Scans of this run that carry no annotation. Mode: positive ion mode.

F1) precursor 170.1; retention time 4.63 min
56.0 = 22
97.1 = 7
115.1 = 100
129.1 = 42
129.3 = 5
138.1 = 11
147.1 = 23
147.1 = 12
152.3 = 4
170.1 = 7
170.2 = 4
170.3 = 12
170.3 = 16
170.3 = 5

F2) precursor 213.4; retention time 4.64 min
70.1 = 6
85.0 = 15
91.0 = 6
97.2 = 9
132.1 = 6
132.1 = 6
150.1 = 24
150.1 = 6
173.1 = 8
173.2 = 12
173.5 = 7
173.5 = 10
195.3 = 12
213.4 = 100

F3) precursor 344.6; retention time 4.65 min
89.1 = 100
133.2 = 69
177.3 = 19
221.4 = 3
239.4 = 5
283.5 = 5
327.5 = 65
328.5 = 9

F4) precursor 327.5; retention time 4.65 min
87.1 = 5
89.1 = 100
95.1 = 5
99.1 = 15
133.2 = 59
173.5 = 5
177.3 = 16
233.3 = 5
242.4 = 11
283.5 = 5
327.4 = 28
327.5 = 6
327.5 = 16
327.6 = 3

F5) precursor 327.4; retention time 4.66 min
87.1 = 4
89.1 = 100
95.1 = 5
99.1 = 9
107.2 = 3
133.2 = 57
173.5 = 8
177.3 = 14
233.3 = 5
239.4 = 3
251.3 = 3
327.4 = 27
327.5 = 9
327.5 = 17

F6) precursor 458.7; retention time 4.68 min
95.0 = 4
120.9 = 4
147.2 = 5
173.5 = 11
176.3 = 4
204.3 = 33
205.3 = 5
273.7 = 4
296.5 = 100
297.5 = 17
360.5 = 5
392.2 = 4
446.4 = 4
458.7 = 59

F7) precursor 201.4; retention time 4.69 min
71.1 = 5
72.1 = 7
75.1 = 30
86.2 = 7
98.2 = 4
109.2 = 4
114.2 = 9
127.2 = 5
132.1 = 6
143.3 = 4
154.3 = 8
156.3 = 6
169.3 = 44
201.4 = 100

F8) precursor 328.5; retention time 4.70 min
87.1 = 13
99.1 = 31
99.1 = 8
109.2 = 6
173.5 = 9
173.5 = 8
198.3 = 8
224.3 = 8
242.4 = 91
243.4 = 8
283.2 = 10
328.4 = 9
328.5 = 100
328.5 = 9

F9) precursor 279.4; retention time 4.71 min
85.1 = 14
136.2 = 41
149.2 = 22
150.2 = 24
150.2 = 20
172.1 = 16
173.5 = 46
202.3 = 14
219.3 = 55
220.3 = 98
230.3 = 33
248.4 = 16
262.4 = 100
262.4 = 14

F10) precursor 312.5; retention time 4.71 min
74.1 = 16
80.1 = 10
88.1 = 7
95.2 = 14
133.2 = 9
161.3 = 21
175.3 = 7
193.3 = 17
202.3 = 11
203.3 = 7
220.4 = 18
248.4 = 20
266.4 = 79
312.5 = 100

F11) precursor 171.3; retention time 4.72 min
55.1 = 22
72.1 = 54
83.2 = 18
89.2 = 44
93.2 = 6
107.2 = 12
108.1 = 10
125.2 = 8
127.2 = 5
131.1 = 19
135.2 = 5
149.1 = 12
153.2 = 19
171.3 = 100

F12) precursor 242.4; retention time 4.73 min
80.1 = 8
88.1 = 10
93.2 = 4
95.2 = 18
122.2 = 100
126.2 = 4
132.1 = 9
150.1 = 4
150.2 = 12
160.1 = 4
168.3 = 5
178.2 = 7
182.3 = 84
242.4 = 59

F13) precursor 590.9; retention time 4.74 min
91.1 = 3
97.1 = 3
145.2 = 3
157.2 = 5
173.5 = 4
175.3 = 12
213.3 = 44
214.3 = 4
231.4 = 100
232.4 = 11
249.4 = 8

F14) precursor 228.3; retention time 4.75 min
56.0 = 6
94.2 = 15
110.2 = 28
115.1 = 8
119.2 = 29
120.1 = 20
126.1 = 6
135.2 = 27
164.1 = 18
164.1 = 9
187.1 = 6
211.3 = 18
228.3 = 100
228.5 = 10

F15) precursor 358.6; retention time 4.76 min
87.1 = 29
89.1 = 72
103.1 = 100
131.2 = 12
133.2 = 54
147.2 = 17
173.5 = 20
177.3 = 16
235.4 = 11
252.4 = 10
312.5 = 31
340.5 = 10
341.5 = 58
358.6 = 24

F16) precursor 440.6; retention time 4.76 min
123.2 = 13
141.2 = 5
151.2 = 11
169.3 = 5
187.3 = 14
243.4 = 100
244.4 = 9
261.4 = 15

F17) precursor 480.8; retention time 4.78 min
136.2 = 100
137.2 = 9
168.0 = 7
173.3 = 56
173.5 = 19
201.3 = 46
235.4 = 41
263.4 = 18
280.4 = 13
319.5 = 13
364.5 = 79
365.6 = 12
463.7 = 16
467.8 = 7

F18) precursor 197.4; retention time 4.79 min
58.1 = 8
73.0 = 5
82.1 = 8
91.0 = 5
113.1 = 5
114.1 = 21
116.1 = 11
122.2 = 6
123.2 = 6
179.3 = 5
179.3 = 50
197.3 = 5
197.3 = 18
197.4 = 100

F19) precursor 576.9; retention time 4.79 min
95.1 = 3
97.2 = 7
104.4 = 3
125.2 = 14
143.2 = 19
144.3 = 3
158.8 = 3
173.5 = 29
217.4 = 100
218.4 = 18
221.3 = 3
235.4 = 9
236.3 = 4

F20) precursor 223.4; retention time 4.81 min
59.1 = 100
73.0 = 5
93.2 = 5
103.2 = 31
114.1 = 46
132.1 = 23
142.1 = 15
147.2 = 10
155.1 = 6
156.1 = 5
160.1 = 24
183.2 = 5
223.4 = 10
223.4 = 9

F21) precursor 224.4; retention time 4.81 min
57.0 = 9
58.1 = 14
59.1 = 11
60.1 = 8
79.1 = 18
93.2 = 62
98.1 = 8
114.1 = 98
121.2 = 25
132.1 = 13
142.1 = 54
160.1 = 22
165.2 = 45
224.4 = 100

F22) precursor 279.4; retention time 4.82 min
149.2 = 10
173.5 = 2
201.2 = 10
203.3 = 2
216.1 = 1
219.3 = 38
220.3 = 2
229.3 = 3
247.4 = 6
261.4 = 2
261.4 = 1
279.4 = 100
279.4 = 1
279.4 = 3

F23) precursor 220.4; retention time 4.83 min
56.0 = 4
115.1 = 13
135.2 = 5
138.1 = 9
161.2 = 2
162.3 = 3
173.5 = 5
173.5 = 4
177.3 = 6
178.3 = 2
207.2 = 2
220.4 = 100
220.4 = 49
220.4 = 4

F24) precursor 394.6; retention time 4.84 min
75.1 = 24
107.2 = 32
158.3 = 17
172.3 = 14
173.5 = 21
190.3 = 86
191.3 = 9
212.4 = 37
230.4 = 44
248.4 = 21
318.5 = 13
336.5 = 50
394.6 = 100
394.7 = 9

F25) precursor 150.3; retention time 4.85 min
51.8 = 11
52.4 = 12
62.5 = 10
86.0 = 11
96.1 = 21
97.1 = 34
99.6 = 26
108.6 = 34
109.2 = 100
110.2 = 80
110.2 = 27
124.7 = 10
134.2 = 13
138.2 = 11

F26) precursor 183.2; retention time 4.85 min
73.0 = 21
91.0 = 12
99.1 = 25
114.1 = 100
119.1 = 42
123.2 = 12
132.1 = 54
142.1 = 12
142.1 = 21
155.1 = 19
160.1 = 17
183.3 = 13
183.3 = 12
183.4 = 12

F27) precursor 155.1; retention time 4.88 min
54.1 = 4
55.1 = 10
67.1 = 6
69.1 = 4
73.0 = 42
73.1 = 51
83.2 = 8
91.0 = 25
95.1 = 6
97.2 = 5
114.1 = 45
114.2 = 22
132.1 = 9
155.3 = 100

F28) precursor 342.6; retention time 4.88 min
85.2 = 3
87.5 = 2
95.2 = 2
105.1 = 4
127.2 = 3
163.2 = 9
173.5 = 5
173.5 = 5
184.3 = 8
239.4 = 3
296.5 = 11
298.5 = 9
342.6 = 100
342.6 = 3

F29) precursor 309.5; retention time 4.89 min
59.1 = 7
84.1 = 32
116.2 = 3
120.2 = 100
121.2 = 3
131.2 = 5
144.2 = 15
149.2 = 3
166.3 = 74
186.3 = 8
246.4 = 6
292.4 = 10
309.5 = 10

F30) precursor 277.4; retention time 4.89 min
170.1 = 6
214.1 = 16
215.3 = 4
231.3 = 100
237.2 = 3
241.3 = 9
245.4 = 4
259.4 = 18
277.4 = 92
277.4 = 7
277.5 = 4
277.5 = 4

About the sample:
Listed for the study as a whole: Synechococcus, environmental samples
Acquired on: Orbitrap ID-X
Extract: PPL solid-phase extraction
Method: Orbitrap ID-X, positive mode, MS2
Material: algal extract
Study: DOM Interlab-LCMS 2021 - lab13
